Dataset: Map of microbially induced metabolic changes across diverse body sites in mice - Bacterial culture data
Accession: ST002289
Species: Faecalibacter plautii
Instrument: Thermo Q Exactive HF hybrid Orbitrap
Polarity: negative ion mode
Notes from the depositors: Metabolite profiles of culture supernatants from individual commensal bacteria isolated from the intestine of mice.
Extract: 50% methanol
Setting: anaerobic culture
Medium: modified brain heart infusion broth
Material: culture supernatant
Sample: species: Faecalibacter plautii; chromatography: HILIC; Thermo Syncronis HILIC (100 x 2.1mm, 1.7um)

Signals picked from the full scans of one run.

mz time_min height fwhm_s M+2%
192.928 7.47 3.3e4 3 -
184.072 7.47 2.1e4 5 -
286.103 7.47 1.9e4 6 -
297.144 7.47 1.6e4 4 -
545.280 7.47 1.5e4 8 -
350.170 7.47 1.4e4 8 -
372.212 7.49 2.6e4 8 -
595.271 7.49 2.1e4 8 -
587.266 7.49 2.0e4 6 -
240.098 7.49 1.2e4 4 -
369.224 7.49 1.2e4 4 -
288.122 7.49 1.1e4 4 -
153.032 7.51 9.4e4 4 -
213.123 7.51 4.5e4 11 -
221.019 7.51 1.2e4 3 -
265.118 7.52 9.2e4 5 -
134.864 7.52 8.5e4 10 -
136.862 7.52 3.8e4 8 -
84.009 7.52 1.9e4 20 -
159.869 7.53 6.5e4 11 -
134.865 7.53 6.1e4 10 -
245.095 7.53 3.5e4 6 -
181.071 7.53 2.5e4 15 -
157.869 7.53 1.5e4 11 -
469.115 7.53 1.3e4 5 -
284.098 7.55 4.8e4 43 -
98.972 7.55 3.6e4 25 -
305.017 7.55 2.3e4 2 -
457.192 7.55 1.4e4 5 -
398.189 7.55 1.4e4 8 -
249.807 7.56 3.9e4 8 -
192.928 7.56 3.6e4 10 -
304.132 7.56 2.2e4 4 -
585.302 7.56 1.4e4 6 -
166.054 7.57 9.2e4 57 5
247.809 7.57 8.3e4 11 -
554.231 7.57 1.5e4 6 -
291.145 7.58 5.3e4 4 -
337.150 7.58 3.9e4 5 -
392.181 7.58 3.3e4 5 -
210.124 7.58 2.3e4 5 -
274.176 7.60 4.8e4 5 -
112.963 7.60 4.2e4 6 -
113.007 7.61 5.5e4 4 -
193.072 7.61 4.1e4 4 -
749.349 7.61 3.6e4 26 -
442.192 7.61 1.1e4 5 -
452.921 7.62 3.8e4 10 -
561.276 7.62 3.0e4 2 -
524.253 7.62 1.5e4 4 -
112.994 7.62 1.4e4 5 -
112.995 7.62 1.2e4 8 -
210.087 7.63 6.4e4 5 -
113.007 7.63 6.2e4 2 -
112.963 7.63 4.8e4 10 -
429.233 7.63 1.3e4 5 -
265.118 7.65 8.5e4 5 -
384.934 7.65 6.7e4 11 -
372.212 7.65 2.0e4 4 -
520.908 7.65 2.0e4 11 -
470.223 7.65 1.9e4 8 -
333.105 7.65 1.2e4 4 -
523.250 7.66 1.0e5 6 3
112.963 7.66 6.0e4 8 -
628.261 7.66 3.7e4 5 -
184.072 7.66 2.9e4 7 -
400.907 7.66 2.3e4 16 -
591.237 7.66 1.4e4 6 -
181.976 7.66 1.3e4 14 -
516.247 7.67 8.5e4 5 5
553.228 7.67 7.9e4 15 5
257.077 7.67 7.8e4 5 -
272.160 7.67 7.4e4 5 -
182.043 7.67 5.8e4 4 -
113.008 7.67 5.0e4 3 -
586.285 7.67 2.5e4 5 -
259.985 7.67 1.6e4 5 -
584.235 7.67 1.1e4 6 -
114.055 7.68 8.5e4 5 -
621.215 7.68 1.1e4 13 -
113.007 7.70 5.4e4 11 -
468.894 7.70 1.7e4 12 -
629.328 7.70 1.3e4 6 -
286.092 7.71 5.2e4 5 -
226.130 7.71 4.7e4 3 -
323.082 7.71 2.9e4 5 -
112.993 7.71 1.1e4 6 -
344.181 7.72 4.4e4 5 -
274.118 7.72 4.3e4 4 -
658.326 7.72 1.6e4 12 -
271.069 7.72 1.1e4 5 -
357.213 7.72 1.1e4 5 -
283.053 7.73 1.3e4 5 -
215.066 7.75 8.0e4 5 -
156.077 7.75 6.6e4 5 -
284.160 7.75 5.4e4 6 -
112.963 7.75 3.5e4 10 -
359.132 7.75 1.5e4 5 -
289.079 7.76 8.6e4 4 -
470.187 7.76 3.9e4 5 -
461.271 7.76 3.7e4 3 -
328.186 7.76 3.2e4 5 -
618.258 7.76 2.7e4 10 -
193.072 7.76 2.2e4 5 -
312.116 7.76 1.3e4 4 -
357.066 7.76 1.3e4 5 -
243.061 7.77 8.3e4 5 -
588.196 7.77 3.9e4 4 -
228.098 7.77 3.5e4 5 -
353.093 7.77 2.0e4 5 -
237.098 7.77 2.0e4 5 -
332.138 7.77 1.7e4 5 -
491.281 7.77 1.2e4 6 -
277.118 7.79 1.0e5 4 -
243.145 7.79 5.9e4 5 -
657.323 7.79 3.7e4 17 -
309.132 7.79 3.6e4 5 31
363.187 7.79 3.0e4 5 -
358.172 7.79 2.6e4 4 -
249.807 7.79 2.3e4 8 -
401.067 7.79 1.8e4 5 -
345.105 7.79 1.5e4 3 -
363.177 7.80 9.9e4 4 -
358.197 7.80 7.2e4 4 -
523.213 7.80 1.6e4 5 -
408.176 7.80 1.6e4 4 -
378.165 7.80 1.3e4 3 -
376.153 7.80 1.2e4 5 -
146.082 7.80 1.2e4 5 -
306.144 7.80 1.1e4 4 -
258.145 7.81 9.2e4 7 -
615.312 7.81 2.3e4 6 -
304.129 7.81 1.9e4 5 -
511.215 7.81 1.7e4 4 -
319.090 7.81 1.6e4 5 -
309.155 7.81 1.2e4 5 -
272.160 7.81 1.1e4 5 -
495.187 7.84 8.2e4 5 4
278.113 7.84 3.3e4 4 -
357.213 7.84 2.5e4 3 -
173.092 7.84 2.4e4 4 -
123.911 7.84 1.4e4 11 -
563.174 7.84 1.3e4 6 -
316.186 7.85 1.1e5 4 -
299.121 7.85 6.8e4 5 -
287.067 7.85 5.2e4 4 -
366.163 7.85 1.9e4 4 -
323.082 7.85 1.1e4 5 -
383.228 7.86 2.3e4 14 -
358.124 7.86 2.1e4 5 -
384.173 7.86 1.1e4 4 -
161.045 7.87 7.5e4 14 -
302.171 7.87 5.4e4 5 -
179.055 7.87 2.1e4 11 -
314.134 7.87 1.9e4 5 -
260.103 7.87 1.8e4 4 -
309.132 7.87 1.8e4 4 -
540.229 7.87 1.3e4 4 -
523.087 7.87 1.1e4 5 -
279.097 7.89 5.9e4 4 -
121.913 7.89 4.0e4 19 -
224.802 7.90 1.1e5 16 -
159.869 7.90 5.4e4 17 -
249.807 7.90 2.8e4 7 -
281.110 7.91 6.7e4 4 -
401.128 7.91 4.9e4 10 -
226.799 7.91 2.1e4 17 -
415.218 7.91 1.8e4 6 -
228.798 7.91 1.4e4 10 -
349.098 7.91 1.3e4 3 -
336.155 7.91 1.2e4 7 -
157.869 7.91 1.2e4 17 -
249.090 7.92 9.8e4 4 -
643.310 7.92 6.5e4 5 -
317.077 7.92 1.2e4 3 -
439.218 7.92 1.2e4 7 -
292.129 7.94 3.4e4 6 -
146.923 7.94 3.1e4 71 -
356.181 7.94 3.0e4 5 -
316.113 7.94 3.0e4 4 -
327.129 7.94 1.3e4 4 -
486.255 7.94 1.2e4 4 -
512.270 7.95 7.7e4 5 -
324.080 7.95 3.6e4 4 -
358.197 7.95 2.5e4 4 -
408.176 7.95 2.3e4 3 -
644.339 7.95 1.8e4 4 -
273.087 7.95 1.8e4 5 -
349.171 7.95 1.3e4 6 -
134.864 7.96 9.3e4 13 -
134.865 7.96 6.3e4 13 -
338.132 7.96 5.8e4 5 -
136.862 7.96 4.5e4 11 -
226.801 7.96 3.8e4 16 -
715.276 7.96 1.4e4 3 -
136.861 7.96 1.3e4 11 -
326.132 7.96 1.1e4 5 -
144.977 7.96 1.1e4 19 -
302.171 7.97 6.9e4 4 -
260.103 7.97 4.1e4 3 -
468.280 7.97 3.6e4 9 -
576.232 7.97 2.1e4 3 -
98.906 7.97 2.0e4 14 -
319.090 7.97 1.5e4 4 -
357.213 7.97 1.5e4 4 -
696.391 7.97 1.1e4 14 -
242.077 7.99 8.0e4 4 -
314.171 7.99 4.8e4 4 -
206.102 7.99 4.7e4 6 -
378.177 7.99 3.6e4 4 -
212.114 7.99 1.8e4 3 -
146.082 7.99 1.2e4 6 -
687.417 8.00 6.0e4 9 6
626.313 8.00 5.3e4 3 -
344.181 8.00 3.4e4 7 -
285.105 8.00 2.5e4 3 -
129.103 8.00 1.6e4 3 -
303.166 8.00 1.4e4 6 -
313.114 8.00 1.3e4 4 -
602.281 8.01 7.6e4 10 6
314.132 8.01 4.5e4 3 -
672.234 8.01 1.8e4 4 -
322.139 8.01 1.6e4 9 -
324.166 8.01 1.6e4 3 -
408.080 8.01 1.5e4 19 -
230.063 8.03 7.4e4 4 -
254.025 8.03 3.3e4 4 -
284.160 8.03 2.7e4 3 -
202.011 8.03 2.4e4 4 -
386.119 8.03 2.2e4 3 -
515.207 8.03 1.8e4 3 -
413.239 8.03 1.7e4 9 -
225.048 8.03 1.6e4 4 -
363.176 8.03 1.2e4 6 -
322.012 8.03 1.1e4 4 -
156.027 8.04 6.5e4 4 -
230.113 8.04 5.6e4 3 -
229.079 8.04 5.5e4 4 -
343.197 8.04 4.5e4 4 -
290.113 8.04 4.2e4 3 -
72.009 8.04 3.7e4 3 -
158.043 8.04 2.6e4 4 -
528.152 8.04 2.5e4 4 -
357.213 8.04 2.0e4 4 -
273.051 8.04 1.6e4 2 -
286.077 8.04 1.5e4 22 -
199.069 8.04 1.4e4 3 -
352.147 8.04 1.1e4 3 -
261.924 8.04 1.1e4 4 -
119.047 8.04 1.1e4 4 -
341.107 8.05 1.1e5 4 -
223.083 8.05 1.1e5 3 -
327.116 8.05 9.7e4 4 -
377.084 8.05 8.6e4 3 30
344.192 8.05 7.5e4 3 -
431.138 8.05 7.4e4 4 -
630.296 8.05 6.7e4 3 -
193.072 8.05 4.5e4 4 -
315.166 8.05 4.2e4 4 -
271.090 8.05 3.7e4 3 -
390.198 8.05 3.4e4 3 -
290.087 8.05 3.0e4 9 -
523.087 8.05 2.8e4 4 -
471.073 8.05 2.6e4 4 -
400.090 8.05 2.2e4 4 -
233.969 8.05 1.9e4 4 -
292.139 8.05 1.9e4 39 -
342.140 8.05 1.7e4 4 -
260.126 8.05 1.4e4 3 -
356.142 8.05 1.4e4 4 -
349.098 8.05 1.4e4 4 -
469.019 8.05 1.2e4 4 -
397.218 8.06 4.9e4 4 -
718.373 8.06 3.8e4 4 -
393.186 8.06 1.4e4 7 -
401.202 8.06 1.3e4 4 -
476.150 8.06 1.2e4 4 -
522.291 8.06 1.2e4 6 -
292.129 8.07 9.3e4 3 -
278.113 8.07 7.6e4 3 -
227.103 8.07 6.0e4 4 -
472.239 8.07 5.9e4 4 -
559.233 8.07 4.5e4 3 -
544.242 8.07 3.4e4 3 -
112.963 8.07 2.5e4 10 -
265.093 8.07 2.0e4 3 -
484.275 8.07 2.0e4 7 -
312.116 8.07 1.6e4 3 -
142.981 8.07 1.4e4 24 -
303.062 8.08 2.0e4 3 -
262.085 8.08 1.7e4 3 -
208.082 8.08 1.5e4 5 -
350.134 8.08 1.3e4 3 -
672.334 8.08 1.3e4 12 -
329.131 8.08 1.2e4 3 -
250.093 8.10 8.5e4 5 -
267.095 8.10 6.7e4 4 -
155.873 8.10 6.4e4 5 -
439.218 8.10 3.8e4 4 -
360.176 8.10 3.3e4 3 -
253.079 8.10 2.9e4 2 -
364.149 8.10 1.1e4 7 -
241.079 8.11 1.1e5 3 -
237.087 8.11 9.8e4 5 -
331.107 8.11 8.5e4 13 -
330.177 8.11 6.0e4 3 -
376.182 8.11 3.2e4 3 -
276.101 8.11 2.2e4 4 -
386.153 8.11 1.8e4 4 -
302.134 8.11 1.7e4 4 -
113.008 8.11 1.6e4 11 -
688.326 8.11 1.3e4 4 -
136.862 8.11 1.2e4 7 -
335.082 8.11 1.2e4 4 -
320.127 8.11 1.2e4 4 -
459.244 8.11 1.1e4 3 -
264.109 8.12 1.1e5 3 -
369.213 8.12 3.8e4 4 -
473.223 8.12 2.8e4 5 -
349.160 8.12 2.7e4 10 -
327.166 8.12 1.9e4 4 -
331.140 8.12 1.6e4 4 -
440.249 8.12 1.5e4 5 -
342.127 8.12 1.3e4 5 -
344.108 8.12 1.3e4 4 -
330.165 8.13 9.9e4 3 -
174.076 8.13 6.0e4 3 -
198.049 8.13 5.8e4 2 -
598.214 8.13 2.7e4 2 -
284.135 8.13 1.8e4 2 -
574.253 8.13 1.7e4 4 -
364.161 8.13 1.7e4 5 -
300.155 8.13 1.3e4 5 -
525.229 8.13 1.2e4 3 -
326.132 8.15 1.0e5 4 -
293.113 8.15 7.2e4 3 -
505.195 8.15 6.0e4 3 -
435.198 8.15 5.6e4 3 -
360.187 8.15 4.6e4 4 -
406.192 8.15 3.3e4 3 -
242.125 8.15 2.2e4 3 -
275.069 8.15 1.9e4 3 -
526.213 8.15 1.3e4 4 -
312.116 8.16 1.0e5 3 -
309.108 8.16 6.5e4 2 -
277.085 8.16 5.5e4 4 -
279.097 8.16 5.5e4 4 -
332.181 8.16 2.8e4 5 -
386.203 8.16 2.6e4 3 -
642.287 8.16 2.5e4 5 -
191.049 8.16 1.9e4 3 -
306.111 8.16 1.5e4 7 -
640.329 8.17 7.6e4 3 -
306.093 8.17 5.7e4 32 -
383.203 8.17 1.6e4 2 -
300.191 8.17 1.3e4 4 -
374.137 8.17 1.1e4 8 -
74.024 8.19 1.0e5 4 -
388.171 8.19 8.8e4 3 -
267.097 8.19 6.7e4 3 -
329.181 8.19 6.3e4 4 -
216.048 8.19 4.4e4 2 -
360.176 8.19 4.4e4 3 -
421.181 8.19 2.8e4 5 -
348.122 8.19 1.6e4 5 -
385.135 8.19 1.4e4 3 -
147.066 8.19 1.3e4 27 -
230.113 8.20 1.0e5 4 -
114.019 8.20 9.2e4 4 -
258.069 8.20 4.9e4 3 -
355.197 8.20 4.5e4 5 -
187.072 8.20 4.4e4 3 -
375.187 8.20 2.3e4 4 -
372.187 8.20 2.1e4 4 -
84.009 8.20 2.1e4 21 -
160.061 8.20 1.6e4 4 -
248.904 8.20 1.6e4 11 -
95.025 8.20 1.4e4 4 -
267.020 8.20 1.3e4 3 -
470.260 8.20 1.2e4 3 -
315.166 8.21 1.1e5 4 -
196.072 8.21 8.2e4 2 -
145.061 8.21 7.9e4 4 -
366.213 8.21 2.8e4 4 -
343.124 8.21 1.7e4 3 -
408.139 8.21 1.7e4 3 -
380.145 8.21 1.1e4 4 -
374.155 8.22 9.2e4 4 -
256.129 8.22 8.4e4 3 -
560.237 8.22 6.3e4 4 -
227.064 8.22 4.0e4 3 -
182.056 8.22 3.5e4 3 -
379.170 8.22 3.3e4 5 -
704.306 8.22 3.1e4 5 -
283.090 8.22 1.5e4 3 -
337.150 8.22 1.4e4 3 -
452.249 8.22 1.3e4 2 -
426.234 8.22 1.2e4 5 -
457.228 8.22 1.2e4 7 -
288.155 8.24 9.9e4 3 -
